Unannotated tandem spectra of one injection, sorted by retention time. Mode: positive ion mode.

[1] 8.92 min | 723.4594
m/z 87.0417   46 | 97.9773   49 | 170.0340   51 | 253.1196   567 | 437.7589   56 | 493.3286   1000 | 723.4624   617

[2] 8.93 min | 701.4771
m/z 83.0498   22 | 119.0857   30 | 131.0860   67 | 145.1014   35 | 147.0808   33 | 159.1174   40 | 161.0958   38 | 161.1322   90 | 171.1172   33 | 173.0971   23 | 175.0757   41 | 175.1471   31 | 185.1325   67 | 189.1268   64 | 203.1429   205 | 213.1274   198 | 231.1378   1000

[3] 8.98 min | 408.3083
m/z 81.0191   856 | 88.9495   33 | 94.0267   305 | 95.0352   38 | 108.0425   105 | 122.0580   50 | 136.0735   137 | 137.0817   35 | 150.0890   101 | 164.1047   176 | 175.0340   35 | 178.1197   196 | 192.1361   150 | 206.1160   35 | 206.1523   154 | 206.1685   34 | 221.1752   224 | 236.1618   104 | 248.1625   67 | 250.1776   1000 | 266.1725   282 | 406.2952   42

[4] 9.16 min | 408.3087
m/z 78.0583   36 | 79.9709   46 | 81.0191   925 | 94.0269   387 | 108.0424   103 | 113.0318   40 | 122.0579   91 | 136.0734   147 | 150.0891   157 | 164.1045   167 | 178.1201   223 | 192.1366   137 | 206.1158   46 | 206.1518   191 | 220.1668   55 | 221.1754   281 | 248.1624   70 | 250.1776   1000 | 266.1721   221 | 277.8577   49 | 388.0539   53

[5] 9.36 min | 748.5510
m/z 119.0863   22 | 131.0863   49 | 143.0855   20 | 145.1016   23 | 147.0810   31 | 157.1017   29 | 159.1177   30 | 161.0970   48 | 161.1327   69 | 175.0760   25 | 175.1127   42 | 175.1480   24 | 185.1335   47 | 189.1279   64 | 198.1048   31 | 203.1430   215 | 213.1273   143 | 231.1379   1000 | 249.1506   21

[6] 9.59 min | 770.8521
m/z 90.9771   449 | 158.9640   540 | 226.9514   1000 | 294.9410   21 | 362.9259   186 | 430.9153   70 | 754.0472   22

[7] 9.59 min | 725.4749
m/z 253.1198   464 | 329.0861   50 | 411.4877   49 | 451.3520   50 | 495.3449   1000 | 725.4747   613

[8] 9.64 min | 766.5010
m/z 253.1196   155 | 495.3443   176 | 725.4745   1000

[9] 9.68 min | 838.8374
m/z 90.9771   310 | 158.9642   457 | 226.9514   1000 | 294.9391   29 | 362.9257   194 | 430.9139   123

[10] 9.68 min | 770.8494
m/z 90.9771   417 | 158.9640   552 | 226.9513   1000 | 294.9397   24 | 362.9262   163 | 430.9133   83

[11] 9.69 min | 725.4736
m/z 253.1188   344 | 254.1217   72 | 495.3430   619 | 725.4735   1000

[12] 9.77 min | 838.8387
m/z 90.9771   410 | 158.9641   549 | 226.9514   1000 | 294.9393   35 | 362.9258   196 | 430.9140   137

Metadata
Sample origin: Stachytarpheta cayennensis
Instrument: Q Exactive
Sample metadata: latitude and longitude as deposited: 21.63 N, 158.04 W; method: C18 reverse phase, positive mode, Q Exactive; extract: methanol-water (4:1); material: plant
Project: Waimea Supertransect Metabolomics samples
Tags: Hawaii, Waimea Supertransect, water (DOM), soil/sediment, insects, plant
